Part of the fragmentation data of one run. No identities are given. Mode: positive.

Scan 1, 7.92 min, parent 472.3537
<peaks>
105.008, 14%;
125.060, 74%;
126.067, 23%;
127.062, 15%;
135.045, 19%;
136.048, 15%;
153.057, 100%;
154.056, 16%;
155.057, 14%;
155.855, 19%;
158.974, 18%;
171.064, 55%;
177.171, 17%;
184.883, 15%;
228.940, 14%;
243.117, 15%;
291.112, 16%;
457.120, 16%
</peaks>

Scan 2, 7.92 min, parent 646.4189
<peaks>
108.078, 60%;
171.060, 61%;
189.129, 63%;
203.128, 63%;
216.094, 61%;
224.096, 62%;
240.962, 100%;
280.159, 95%;
298.151, 67%;
300.142, 60%;
318.060, 64%;
376.208, 63%;
472.260, 62%;
477.316, 89%;
585.399, 73%;
586.411, 88%;
642.391, 69%;
644.424, 79%
</peaks>

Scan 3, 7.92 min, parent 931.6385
<peaks>
115.071, 15%;
129.046, 12%;
153.056, 24%;
154.051, 14%;
171.065, 22%;
177.903, 11%;
236.108, 12%;
272.208, 14%;
362.920, 12%;
417.299, 16%;
477.315, 100%;
478.326, 33%;
479.334, 21%;
503.327, 14%;
518.342, 13%;
538.357, 12%;
663.384, 12%;
717.781, 13%
</peaks>

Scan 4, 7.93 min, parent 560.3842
<peaks>
143.021, 27%;
162.127, 28%;
163.110, 36%;
181.125, 34%;
190.125, 76%;
191.121, 34%;
216.104, 56%;
234.097, 28%;
236.129, 100%;
238.134, 29%;
254.136, 48%;
276.119, 41%;
336.145, 25%;
388.246, 60%;
389.254, 28%;
448.267, 84%;
500.365, 70%;
501.373, 42%
</peaks>

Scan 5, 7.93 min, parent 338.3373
<peaks>
80.987, 17%;
88.074, 16%;
102.089, 29%;
107.053, 15%;
109.046, 17%;
109.101, 28%;
114.091, 16%;
116.102, 20%;
123.117, 16%;
150.988, 16%;
153.077, 17%;
199.188, 16%;
219.209, 19%;
256.263, 100%;
257.270, 20%;
258.264, 28%;
260.142, 15%;
296.323, 18%
</peaks>

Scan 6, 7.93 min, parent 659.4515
<peaks>
223.141, 22%;
269.151, 24%;
333.143, 34%;
334.129, 21%;
353.210, 20%;
354.211, 13%;
357.253, 15%;
382.283, 14%;
417.272, 16%;
418.271, 14%;
439.195, 16%;
465.338, 13%;
547.334, 44%;
548.338, 15%;
577.459, 17%;
599.439, 26%;
600.440, 29%;
659.459, 100%
</peaks>

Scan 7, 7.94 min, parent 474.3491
<peaks>
68.051, 27%;
107.045, 21%;
109.068, 23%;
125.063, 38%;
135.056, 28%;
138.066, 21%;
153.057, 97%;
171.068, 100%;
184.887, 42%;
185.894, 23%;
193.050, 39%;
250.104, 26%;
305.174, 37%;
362.232, 78%;
363.229, 25%;
365.190, 67%;
417.295, 35%;
437.325, 23%
</peaks>

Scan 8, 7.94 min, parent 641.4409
<peaks>
232.130, 23%;
235.158, 21%;
241.113, 35%;
242.131, 25%;
260.139, 24%;
278.137, 21%;
317.192, 42%;
336.201, 21%;
338.144, 22%;
370.723, 20%;
388.250, 24%;
474.356, 22%;
477.318, 100%;
477.413, 21%;
479.320, 25%;
586.414, 25%;
639.412, 44%;
641.433, 42%
</peaks>

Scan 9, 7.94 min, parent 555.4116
<peaks>
58.948, 17%;
166.168, 17%;
194.966, 15%;
211.050, 15%;
228.037, 15%;
234.112, 23%;
236.128, 21%;
277.202, 15%;
313.179, 38%;
391.280, 100%;
392.288, 41%;
402.164, 18%;
448.264, 19%;
498.360, 16%;
552.377, 21%;
552.443, 19%;
552.637, 18%;
553.445, 25%
</peaks>

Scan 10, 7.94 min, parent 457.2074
<peaks>
102.071, 20%;
107.088, 17%;
142.065, 25%;
149.116, 16%;
153.052, 15%;
162.093, 15%;
203.029, 15%;
219.087, 18%;
220.091, 20%;
221.091, 15%;
231.198, 16%;
232.079, 16%;
245.114, 15%;
246.102, 100%;
247.104, 24%;
291.117, 19%;
335.141, 15%;
408.216, 15%
</peaks>

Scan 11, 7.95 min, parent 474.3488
<peaks>
77.925, 14%;
97.025, 22%;
147.129, 11%;
153.055, 19%;
171.065, 11%;
184.891, 17%;
199.148, 11%;
235.053, 16%;
243.986, 13%;
249.069, 71%;
251.049, 11%;
305.134, 21%;
361.194, 38%;
362.224, 82%;
363.230, 22%;
470.958, 13%;
472.345, 15%;
474.353, 100%
</peaks>

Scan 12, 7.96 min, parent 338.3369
<peaks>
71.048, 21%;
97.066, 25%;
104.993, 23%;
107.088, 22%;
109.103, 17%;
111.079, 25%;
132.066, 21%;
133.985, 19%;
149.147, 17%;
163.141, 17%;
172.171, 39%;
202.102, 19%;
210.114, 21%;
229.023, 21%;
254.287, 20%;
256.264, 100%;
263.106, 18%;
336.322, 22%
</peaks>

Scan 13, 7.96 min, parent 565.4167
<peaks>
94.066, 27%;
95.086, 23%;
133.085, 22%;
135.005, 21%;
158.971, 26%;
168.942, 22%;
169.046, 21%;
185.894, 25%;
190.042, 22%;
197.077, 24%;
282.291, 33%;
370.205, 24%;
390.296, 21%;
413.265, 31%;
477.303, 21%;
552.931, 29%;
563.261, 23%;
563.376, 100%
</peaks>

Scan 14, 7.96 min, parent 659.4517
<peaks>
156.862, 33%;
223.144, 66%;
264.930, 30%;
269.078, 33%;
269.147, 54%;
296.028, 30%;
335.265, 31%;
353.211, 37%;
354.209, 49%;
381.283, 51%;
417.258, 32%;
426.265, 37%;
439.199, 42%;
492.975, 32%;
577.446, 34%;
599.434, 85%;
600.437, 32%;
659.460, 100%
</peaks>

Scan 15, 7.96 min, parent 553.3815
<peaks>
119.082, 56%;
120.077, 50%;
185.064, 59%;
224.900, 49%;
235.176, 51%;
265.037, 51%;
272.034, 65%;
279.157, 55%;
290.041, 49%;
290.096, 53%;
313.179, 100%;
392.278, 47%;
395.777, 51%;
443.292, 86%;
542.312, 49%;
550.637, 66%;
551.344, 64%;
551.627, 96%
</peaks>

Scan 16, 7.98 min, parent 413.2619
<peaks>
166.016, 10%;
170.922, 9%;
171.006, 25%;
172.006, 12%;
189.016, 52%;
190.019, 19%;
208.117, 11%;
244.285, 10%;
258.190, 10%;
301.140, 100%;
302.141, 17%;
323.138, 11%;
327.143, 12%;
329.321, 12%;
385.908, 11%;
411.176, 10%;
411.366, 10%;
413.261, 42%
</peaks>

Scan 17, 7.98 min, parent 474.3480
<peaks>
127.888, 8%;
147.114, 12%;
153.057, 15%;
155.020, 12%;
173.039, 15%;
186.105, 9%;
249.066, 100%;
249.794, 8%;
250.073, 25%;
305.129, 56%;
306.132, 17%;
335.924, 10%;
360.214, 7%;
361.191, 73%;
362.193, 30%;
362.222, 24%;
365.195, 12%;
474.354, 24%
</peaks>

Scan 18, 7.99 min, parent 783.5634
<peaks>
153.160, 3%;
189.015, 5%;
201.964, 3%;
249.303, 2%;
281.170, 5%;
282.174, 2%;
301.138, 10%;
309.125, 3%;
391.281, 7%;
392.276, 5%;
393.298, 100%;
394.302, 20%;
395.309, 5%;
413.266, 80%;
414.267, 23%;
495.298, 3%;
523.379, 2%;
781.479, 3%
</peaks>

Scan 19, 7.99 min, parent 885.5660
<peaks>
301.141, 7%;
413.265, 27%;
414.267, 9%;
495.299, 100%;
496.302, 37%;
497.300, 6%
</peaks>

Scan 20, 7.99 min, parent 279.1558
<peaks>
93.032, 35%;
136.101, 37%;
149.022, 100%;
149.094, 36%;
160.985, 36%;
169.084, 36%;
169.971, 41%;
176.105, 37%;
189.071, 37%;
190.890, 36%;
196.113, 39%;
205.107, 35%;
206.111, 51%;
226.039, 36%;
248.126, 41%;
261.150, 34%;
263.157, 36%;
277.145, 36%
</peaks>

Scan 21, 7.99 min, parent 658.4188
<peaks>
201.127, 23%;
219.143, 24%;
228.138, 32%;
246.150, 29%;
247.131, 20%;
256.134, 15%;
274.143, 38%;
292.153, 27%;
310.160, 18%;
374.152, 26%;
426.260, 30%;
486.277, 38%;
487.288, 20%;
546.304, 34%;
547.302, 15%;
598.404, 43%;
599.410, 20%;
658.427, 100%
</peaks>

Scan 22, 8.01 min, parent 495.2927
<peaks>
69.954, 8%;
155.996, 8%;
184.883, 9%;
199.084, 8%;
215.112, 9%;
251.813, 8%;
258.811, 8%;
265.132, 12%;
301.133, 8%;
318.797, 9%;
382.227, 8%;
391.292, 8%;
421.463, 8%;
436.069, 9%;
466.267, 8%;
467.402, 8%;
493.299, 11%;
495.300, 100%
</peaks>

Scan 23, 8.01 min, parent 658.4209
<peaks>
133.064, 31%;
150.130, 31%;
200.147, 23%;
202.128, 25%;
228.139, 62%;
229.125, 23%;
246.151, 59%;
256.135, 34%;
274.145, 78%;
292.153, 100%;
310.162, 23%;
426.261, 62%;
486.282, 71%;
487.286, 28%;
546.305, 24%;
547.302, 28%;
598.404, 66%;
599.409, 72%
</peaks>

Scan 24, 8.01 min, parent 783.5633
<peaks>
108.089, 4%;
157.127, 5%;
280.162, 8%;
301.145, 17%;
302.142, 5%;
307.078, 4%;
377.378, 4%;
384.807, 5%;
390.198, 4%;
391.282, 99%;
392.284, 28%;
393.295, 9%;
411.734, 4%;
413.266, 100%;
414.268, 28%;
415.277, 7%;
473.775, 5%;
540.326, 4%
</peaks>

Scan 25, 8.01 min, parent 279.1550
<peaks>
135.074, 39%;
149.023, 100%;
151.138, 32%;
161.134, 47%;
169.080, 39%;
178.078, 41%;
179.089, 32%;
183.110, 41%;
193.975, 33%;
205.059, 52%;
210.112, 31%;
222.116, 34%;
230.100, 39%;
231.013, 32%;
236.074, 35%;
243.098, 35%;
249.118, 51%;
277.166, 45%
</peaks>

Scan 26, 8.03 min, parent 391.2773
<peaks>
109.028, 7%;
111.997, 8%;
119.089, 6%;
120.079, 7%;
121.026, 33%;
128.055, 8%;
133.883, 9%;
147.893, 6%;
149.023, 100%;
150.028, 25%;
163.080, 7%;
168.031, 9%;
203.150, 9%;
230.194, 7%;
261.153, 7%;
279.157, 24%;
312.330, 7%;
345.198, 7%
</peaks>

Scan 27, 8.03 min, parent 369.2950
<peaks>
61.920, 8%;
86.903, 10%;
99.043, 84%;
100.048, 11%;
109.028, 10%;
121.104, 9%;
127.003, 10%;
127.039, 100%;
128.039, 8%;
168.986, 8%;
198.084, 7%;
199.136, 9%;
221.102, 8%;
246.142, 9%;
261.176, 12%;
279.153, 10%;
296.227, 9%;
312.106, 7%
</peaks>

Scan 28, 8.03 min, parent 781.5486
<peaks>
122.096, 11%;
142.818, 10%;
187.155, 13%;
197.978, 11%;
233.041, 10%;
246.092, 10%;
276.741, 13%;
280.164, 14%;
286.191, 10%;
301.139, 21%;
316.220, 12%;
358.903, 14%;
391.277, 81%;
392.286, 18%;
413.262, 100%;
414.268, 35%;
574.383, 11%;
779.558, 12%
</peaks>

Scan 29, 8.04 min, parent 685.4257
<peaks>
109.095, 14%;
129.985, 15%;
137.113, 13%;
151.042, 18%;
158.963, 12%;
175.039, 14%;
221.914, 13%;
243.940, 13%;
275.151, 13%;
301.239, 15%;
392.178, 13%;
410.494, 12%;
522.132, 14%;
568.991, 13%;
648.762, 14%;
683.410, 25%;
683.641, 13%;
685.429, 100%
</peaks>

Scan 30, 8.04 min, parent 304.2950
<peaks>
91.051, 30%;
107.032, 19%;
133.074, 21%;
137.080, 20%;
140.988, 19%;
150.087, 19%;
171.096, 18%;
198.968, 20%;
212.237, 100%;
213.240, 28%;
228.112, 22%;
233.105, 18%;
248.148, 21%;
264.150, 17%;
274.171, 20%;
286.214, 19%;
289.107, 19%;
302.256, 25%
</peaks>

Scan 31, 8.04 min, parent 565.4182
<peaks>
111.039, 17%;
147.120, 20%;
151.101, 18%;
157.103, 16%;
174.130, 26%;
175.114, 18%;
176.119, 21%;
193.120, 23%;
202.123, 38%;
220.136, 51%;
230.114, 23%;
231.125, 20%;
248.127, 73%;
258.113, 23%;
266.141, 28%;
563.376, 100%;
563.841, 18%;
565.422, 49%
</peaks>

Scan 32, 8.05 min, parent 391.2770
<peaks>
98.978, 16%;
111.081, 16%;
120.144, 17%;
120.988, 17%;
121.034, 18%;
149.025, 100%;
150.023, 37%;
150.089, 16%;
160.137, 16%;
163.039, 18%;
167.151, 20%;
184.139, 24%;
227.123, 15%;
263.122, 16%;
282.157, 19%;
294.219, 18%;
389.254, 16%;
391.276, 16%
</peaks>

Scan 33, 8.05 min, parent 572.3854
<peaks>
147.117, 8%;
174.127, 9%;
175.111, 15%;
176.111, 5%;
202.122, 38%;
230.116, 9%;
248.127, 42%;
266.139, 21%;
288.121, 16%;
317.171, 6%;
348.139, 7%;
400.245, 25%;
401.252, 9%;
460.264, 33%;
461.273, 14%;
512.370, 24%;
513.375, 14%;
572.390, 100%
</peaks>

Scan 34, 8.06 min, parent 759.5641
<peaks>
101.060, 16%;
122.098, 12%;
187.073, 16%;
197.970, 15%;
214.143, 13%;
219.176, 12%;
288.152, 13%;
302.151, 14%;
312.211, 13%;
391.279, 100%;
392.281, 26%;
438.286, 12%;
513.674, 14%;
683.973, 16%;
757.017, 26%;
757.466, 14%;
757.481, 25%;
757.523, 26%
</peaks>

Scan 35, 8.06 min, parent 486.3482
<peaks>
134.088, 8%;
169.102, 9%;
201.864, 9%;
217.048, 10%;
226.955, 9%;
244.081, 8%;
262.104, 20%;
330.369, 9%;
341.322, 8%;
374.228, 69%;
375.232, 9%;
376.242, 17%;
442.743, 10%;
448.318, 9%;
449.503, 11%;
482.473, 10%;
483.289, 10%;
486.352, 100%
</peaks>

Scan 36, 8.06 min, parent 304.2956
<peaks>
91.053, 100%;
94.066, 25%;
114.090, 22%;
131.059, 26%;
133.971, 31%;
142.942, 27%;
143.065, 37%;
152.995, 25%;
158.096, 23%;
164.116, 26%;
165.079, 26%;
169.983, 22%;
186.116, 27%;
212.236, 98%;
213.232, 50%;
258.119, 26%;
259.320, 29%;
304.297, 49%
</peaks>

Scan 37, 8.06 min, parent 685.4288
<peaks>
184.891, 12%;
200.113, 12%;
213.012, 12%;
225.142, 16%;
225.197, 22%;
227.126, 14%;
227.151, 12%;
357.084, 13%;
366.899, 13%;
481.940, 12%;
547.342, 14%;
574.339, 14%;
655.378, 12%;
681.435, 18%;
682.476, 14%;
683.385, 12%;
683.439, 47%;
685.434, 100%
</peaks>

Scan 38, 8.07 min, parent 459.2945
<peaks>
132.058, 5%;
141.007, 7%;
147.113, 16%;
147.148, 5%;
159.023, 8%;
165.015, 5%;
197.094, 5%;
217.993, 6%;
235.052, 100%;
236.054, 18%;
236.098, 5%;
261.262, 6%;
291.114, 78%;
292.116, 11%;
347.177, 40%;
348.182, 14%;
439.424, 5%;
457.330, 9%
</peaks>

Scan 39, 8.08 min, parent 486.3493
<peaks>
135.093, 4%;
137.022, 3%;
147.112, 3%;
167.113, 3%;
216.779, 3%;
237.875, 3%;
261.916, 3%;
262.103, 17%;
265.066, 11%;
317.135, 6%;
321.123, 10%;
374.227, 64%;
375.235, 22%;
376.234, 3%;
377.186, 11%;
392.248, 3%;
461.555, 3%;
486.354, 100%
</peaks>

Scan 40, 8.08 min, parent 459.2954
<peaks>
95.050, 8%;
115.055, 8%;
123.121, 11%;
141.011, 25%;
147.035, 14%;
147.116, 14%;
159.021, 14%;
182.068, 9%;
212.759, 9%;
218.082, 10%;
235.051, 100%;
236.053, 25%;
291.114, 88%;
292.117, 20%;
347.177, 48%;
348.172, 14%;
416.309, 10%;
457.307, 11%
</peaks>

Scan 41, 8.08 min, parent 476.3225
<peaks>
87.002, 11%;
147.116, 13%;
159.025, 11%;
175.132, 11%;
184.884, 14%;
196.006, 11%;
226.069, 11%;
235.054, 69%;
236.061, 22%;
236.866, 13%;
277.291, 12%;
290.174, 11%;
291.112, 49%;
292.116, 16%;
347.174, 100%;
347.221, 11%;
348.180, 25%;
476.316, 13%
</peaks>

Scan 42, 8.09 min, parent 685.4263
<peaks>
118.092, 44%;
185.102, 92%;
197.125, 48%;
199.114, 100%;
199.136, 47%;
200.118, 46%;
217.089, 44%;
223.812, 48%;
225.193, 45%;
282.843, 52%;
323.263, 60%;
374.810, 49%;
408.738, 43%;
601.235, 45%;
612.424, 46%;
649.314, 60%;
683.042, 45%;
683.426, 74%
</peaks>

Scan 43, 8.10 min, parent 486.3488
<peaks>
147.119, 11%;
189.028, 15%;
244.086, 11%;
261.073, 10%;
262.107, 23%;
265.059, 88%;
266.060, 14%;
279.739, 10%;
291.954, 10%;
302.052, 9%;
321.123, 55%;
322.138, 10%;
359.016, 11%;
373.195, 13%;
374.229, 100%;
375.230, 48%;
377.186, 74%;
378.179, 12%
</peaks>

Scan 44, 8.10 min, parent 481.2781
<peaks>
129.992, 44%;
145.058, 31%;
148.114, 27%;
149.099, 27%;
159.021, 30%;
167.134, 26%;
171.104, 27%;
176.110, 100%;
177.113, 31%;
194.122, 27%;
204.085, 25%;
213.070, 26%;
222.114, 56%;
237.075, 25%;
266.098, 29%;
319.734, 28%;
414.270, 29%;
481.283, 87%
</peaks>

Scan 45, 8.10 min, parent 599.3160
<peaks>
101.056, 49%;
108.083, 100%;
109.074, 49%;
151.066, 54%;
151.110, 45%;
191.185, 54%;
259.083, 49%;
282.867, 47%;
286.120, 61%;
392.288, 49%;
395.258, 47%;
405.105, 56%;
444.198, 45%;
472.333, 54%;
578.895, 54%;
579.384, 45%;
597.407, 52%;
597.766, 52%
</peaks>

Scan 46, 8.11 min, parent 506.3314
<peaks>
77.956, 14%;
109.099, 13%;
123.121, 14%;
152.110, 15%;
155.063, 13%;
189.032, 18%;
265.063, 53%;
265.096, 15%;
266.062, 29%;
267.092, 16%;
321.123, 58%;
321.188, 14%;
322.118, 21%;
362.108, 13%;
377.187, 100%;
378.187, 26%;
433.248, 48%;
506.335, 27%
</peaks>

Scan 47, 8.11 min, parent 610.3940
<peaks>
56.027, 28%;
122.097, 100%;
123.098, 42%;
124.087, 22%;
129.958, 25%;
144.074, 26%;
192.133, 23%;
238.094, 22%;
271.128, 24%;
321.122, 25%;
322.176, 21%;
362.055, 29%;
377.194, 22%;
378.181, 23%;
434.293, 23%;
606.362, 22%;
607.875, 26%;
608.366, 25%
</peaks>

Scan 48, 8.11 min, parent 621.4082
<peaks>
100.132, 21%;
105.069, 23%;
109.024, 18%;
121.098, 19%;
130.151, 18%;
134.098, 24%;
136.111, 27%;
194.016, 18%;
219.168, 18%;
226.944, 19%;
278.138, 38%;
294.166, 45%;
299.167, 19%;
398.178, 28%;
510.311, 19%;
619.406, 52%;
619.727, 20%;
621.412, 100%
</peaks>

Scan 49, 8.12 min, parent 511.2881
<peaks>
107.967, 15%;
128.953, 19%;
149.133, 17%;
151.147, 16%;
172.116, 21%;
186.886, 16%;
200.149, 16%;
227.037, 17%;
243.123, 17%;
311.193, 17%;
325.213, 19%;
336.808, 23%;
349.334, 16%;
378.283, 17%;
408.779, 16%;
471.259, 16%;
509.373, 23%;
511.293, 100%
</peaks>

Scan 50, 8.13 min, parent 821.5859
<peaks>
148.941, 8%;
150.055, 7%;
155.038, 8%;
156.992, 9%;
160.130, 8%;
174.127, 8%;
193.061, 7%;
222.119, 7%;
234.188, 8%;
289.202, 7%;
320.845, 8%;
445.269, 8%;
492.984, 9%;
526.352, 11%;
554.385, 9%;
601.656, 8%;
682.466, 8%;
821.596, 100%
</peaks>

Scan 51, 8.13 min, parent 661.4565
<peaks>
102.094, 29%;
223.141, 36%;
225.072, 39%;
274.133, 35%;
333.139, 33%;
334.121, 31%;
383.139, 38%;
465.335, 33%;
488.323, 35%;
578.464, 30%;
596.303, 29%;
599.427, 30%;
600.441, 55%;
601.443, 31%;
602.433, 29%;
659.455, 100%;
659.519, 40%;
661.463, 93%
</peaks>

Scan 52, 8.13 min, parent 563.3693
<peaks>
109.096, 19%;
129.990, 15%;
158.956, 16%;
167.129, 19%;
282.264, 17%;
285.797, 14%;
307.235, 18%;
308.300, 13%;
310.315, 15%;
389.218, 18%;
390.253, 14%;
449.242, 23%;
451.130, 13%;
494.152, 13%;
516.286, 21%;
561.328, 15%;
561.379, 34%;
563.375, 100%
</peaks>

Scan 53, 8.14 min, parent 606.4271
<peaks>
70.975, 21%;
129.989, 19%;
131.085, 30%;
190.122, 31%;
217.122, 36%;
234.148, 24%;
235.137, 26%;
240.962, 38%;
258.142, 25%;
276.159, 100%;
277.173, 19%;
283.256, 19%;
322.162, 59%;
336.180, 20%;
391.280, 22%;
434.293, 35%;
603.399, 19%;
606.433, 23%
</peaks>

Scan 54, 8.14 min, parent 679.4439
<peaks>
141.071, 13%;
142.077, 14%;
206.095, 14%;
215.075, 14%;
215.141, 18%;
233.065, 23%;
235.090, 14%;
261.067, 15%;
285.114, 14%;
295.098, 16%;
399.142, 16%;
439.202, 16%;
505.273, 16%;
551.324, 26%;
617.402, 17%;
665.158, 15%;
677.434, 32%;
679.451, 100%
</peaks>

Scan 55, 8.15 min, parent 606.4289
<peaks>
107.903, 28%;
133.104, 39%;
147.122, 29%;
176.102, 26%;
190.121, 63%;
217.122, 65%;
218.123, 30%;
222.216, 27%;
234.159, 49%;
235.129, 50%;
258.147, 34%;
265.956, 35%;
276.156, 54%;
319.395, 28%;
322.160, 100%;
336.181, 41%;
364.175, 35%;
603.414, 33%
</peaks>

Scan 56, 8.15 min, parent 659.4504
<peaks>
179.072, 54%;
189.052, 40%;
223.144, 39%;
227.943, 32%;
269.150, 66%;
279.153, 46%;
375.196, 34%;
437.220, 52%;
465.328, 35%;
495.271, 52%;
547.331, 42%;
548.343, 54%;
549.337, 40%;
551.331, 36%;
577.448, 38%;
599.438, 58%;
600.441, 32%;
659.457, 100%
</peaks>

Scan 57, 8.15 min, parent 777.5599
<peaks>
211.021, 9%;
255.183, 9%;
265.969, 10%;
284.805, 9%;
303.884, 9%;
359.042, 9%;
369.802, 9%;
429.241, 9%;
449.803, 9%;
495.258, 12%;
496.312, 9%;
541.116, 10%;
615.121, 9%;
642.843, 9%;
664.464, 9%;
728.472, 10%;
775.493, 9%;
777.565, 100%
</peaks>

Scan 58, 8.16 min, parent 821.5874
<peaks>
99.073, 30%;
166.121, 27%;
184.883, 26%;
226.957, 23%;
242.161, 28%;
255.158, 28%;
255.924, 21%;
283.054, 20%;
297.128, 26%;
380.228, 28%;
391.803, 20%;
430.033, 21%;
453.288, 24%;
603.355, 28%;
677.436, 30%;
819.488, 37%;
819.613, 29%;
821.583, 100%
</peaks>

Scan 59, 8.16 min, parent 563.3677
<peaks>
114.090, 13%;
158.967, 17%;
225.184, 14%;
228.969, 15%;
236.172, 15%;
282.278, 17%;
294.892, 18%;
310.304, 19%;
327.337, 23%;
340.158, 14%;
355.221, 13%;
358.183, 14%;
410.143, 15%;
420.425, 15%;
530.387, 17%;
560.510, 15%;
561.388, 19%;
563.371, 100%
</peaks>

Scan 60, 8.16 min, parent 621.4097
<peaks>
125.937, 13%;
175.132, 20%;
184.886, 22%;
280.902, 13%;
282.244, 13%;
297.286, 15%;
311.297, 16%;
317.247, 13%;
334.095, 14%;
343.038, 14%;
461.413, 14%;
534.322, 15%;
609.050, 13%;
618.423, 19%;
618.462, 17%;
619.304, 18%;
619.436, 27%;
621.413, 100%
</peaks>

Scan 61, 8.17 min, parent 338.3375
<peaks>
91.055, 28%;
93.071, 29%;
95.089, 29%;
97.101, 21%;
107.087, 54%;
109.101, 39%;
111.079, 41%;
111.115, 22%;
121.100, 100%;
125.098, 41%;
128.105, 30%;
135.118, 48%;
139.113, 28%;
149.134, 30%;
153.125, 26%;
170.153, 37%;
223.200, 21%;
321.316, 21%
</peaks>

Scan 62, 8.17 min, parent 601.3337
<peaks>
133.099, 8%;
158.963, 14%;
176.002, 8%;
190.121, 7%;
205.190, 10%;
206.035, 10%;
231.158, 7%;
261.138, 8%;
330.142, 7%;
330.174, 8%;
336.172, 7%;
392.943, 8%;
575.448, 9%;
589.334, 8%;
598.380, 7%;
599.247, 8%;
599.330, 8%;
601.341, 100%
</peaks>

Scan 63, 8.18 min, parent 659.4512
<peaks>
161.057, 29%;
162.059, 37%;
201.029, 29%;
207.065, 37%;
223.148, 29%;
225.073, 100%;
226.080, 57%;
269.150, 41%;
335.268, 34%;
336.202, 30%;
353.207, 30%;
417.281, 33%;
417.290, 48%;
488.301, 29%;
489.324, 34%;
549.339, 44%;
599.426, 75%;
601.443, 30%
</peaks>

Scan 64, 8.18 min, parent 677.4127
<peaks>
109.098, 11%;
114.091, 15%;
121.101, 11%;
125.098, 14%;
139.113, 21%;
149.133, 11%;
156.137, 11%;
170.155, 8%;
184.169, 9%;
226.216, 12%;
240.231, 9%;
268.256, 9%;
303.305, 33%;
304.299, 9%;
321.314, 41%;
322.319, 10%;
338.339, 100%;
339.342, 31%
</peaks>

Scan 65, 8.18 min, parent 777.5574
<peaks>
138.876, 18%;
203.131, 17%;
209.074, 16%;
225.122, 15%;
236.114, 15%;
238.911, 18%;
289.199, 15%;
313.120, 15%;
320.667, 15%;
323.919, 15%;
357.890, 15%;
374.225, 14%;
423.205, 16%;
448.277, 16%;
468.293, 18%;
774.526, 19%;
775.525, 27%;
777.564, 100%
</peaks>

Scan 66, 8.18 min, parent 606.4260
<peaks>
185.132, 28%;
189.129, 46%;
202.233, 30%;
217.120, 56%;
223.066, 29%;
234.148, 51%;
258.148, 38%;
276.155, 61%;
281.106, 28%;
294.175, 29%;
322.166, 29%;
323.174, 42%;
336.188, 73%;
364.250, 28%;
603.340, 32%;
603.407, 42%;
604.400, 29%;
606.432, 100%
</peaks>

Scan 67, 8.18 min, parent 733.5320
<peaks>
115.075, 96%;
183.123, 68%;
231.061, 82%;
265.968, 72%;
320.867, 72%;
393.292, 79%;
407.178, 100%;
412.263, 70%;
454.276, 88%;
463.790, 75%;
476.147, 74%;
555.443, 86%;
573.392, 79%;
648.352, 84%;
656.935, 79%;
729.985, 70%;
730.524, 72%;
731.280, 88%
</peaks>

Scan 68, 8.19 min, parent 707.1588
<peaks>
72.955, 22%;
129.983, 22%;
133.083, 24%;
196.073, 23%;
218.153, 24%;
223.066, 24%;
322.652, 25%;
353.996, 29%;
367.246, 23%;
377.188, 22%;
504.832, 23%;
658.430, 29%;
672.462, 25%;
687.748, 23%;
703.792, 24%;
705.467, 42%;
705.516, 33%;
707.160, 100%
</peaks>

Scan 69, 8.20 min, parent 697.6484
<peaks>
63.007, 3%;
172.845, 3%;
176.079, 4%;
223.066, 3%;
228.193, 3%;
281.737, 3%;
324.998, 3%;
333.169, 3%;
355.076, 3%;
359.266, 3%;
360.168, 4%;
360.324, 100%;
361.326, 21%;
362.332, 11%;
438.287, 3%;
633.393, 4%;
691.921, 3%;
694.469, 4%
</peaks>

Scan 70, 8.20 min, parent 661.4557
<peaks>
207.067, 28%;
223.141, 61%;
225.073, 49%;
243.098, 15%;
251.146, 19%;
269.149, 36%;
324.320, 17%;
333.145, 16%;
353.200, 29%;
377.181, 26%;
465.325, 17%;
487.298, 22%;
489.315, 18%;
599.436, 55%;
600.453, 19%;
601.428, 26%;
659.474, 23%;
661.464, 100%
</peaks>

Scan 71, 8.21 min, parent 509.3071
<peaks>
127.115, 11%;
172.864, 16%;
173.125, 12%;
178.092, 13%;
188.061, 11%;
243.872, 12%;
244.276, 11%;
263.081, 12%;
305.674, 11%;
316.808, 11%;
321.820, 15%;
359.179, 11%;
360.036, 13%;
386.214, 11%;
506.471, 11%;
507.320, 22%;
507.359, 11%;
509.314, 100%
</peaks>

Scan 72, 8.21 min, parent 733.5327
<peaks>
179.065, 96%;
227.217, 91%;
231.279, 75%;
243.931, 77%;
482.777, 86%;
496.336, 80%;
513.275, 88%;
545.083, 77%;
552.693, 77%;
561.384, 79%;
596.401, 100%;
667.389, 79%;
691.968, 89%;
711.725, 75%;
716.683, 75%;
727.943, 80%;
731.044, 77%;
731.965, 86%
</peaks>

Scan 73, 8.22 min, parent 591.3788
<peaks>
54.933, 9%;
96.096, 8%;
149.057, 11%;
163.113, 8%;
165.046, 7%;
170.139, 7%;
194.055, 17%;
211.069, 11%;
229.072, 8%;
285.129, 9%;
310.315, 10%;
320.870, 9%;
349.695, 8%;
479.255, 35%;
480.260, 9%;
535.327, 9%;
589.405, 26%;
591.384, 100%
</peaks>

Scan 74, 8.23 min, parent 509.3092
<peaks>
92.936, 16%;
116.108, 20%;
135.116, 21%;
173.164, 19%;
232.853, 18%;
242.180, 18%;
250.149, 29%;
254.106, 16%;
318.781, 30%;
319.787, 17%;
371.155, 23%;
381.814, 19%;
404.792, 17%;
408.794, 17%;
426.812, 19%;
429.320, 18%;
470.475, 16%;
509.314, 100%
</peaks>

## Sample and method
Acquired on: maXis
Sample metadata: extract: methanol; dose: 10 µM; run type: standard
Study: NIH Pharmacologically Active Library
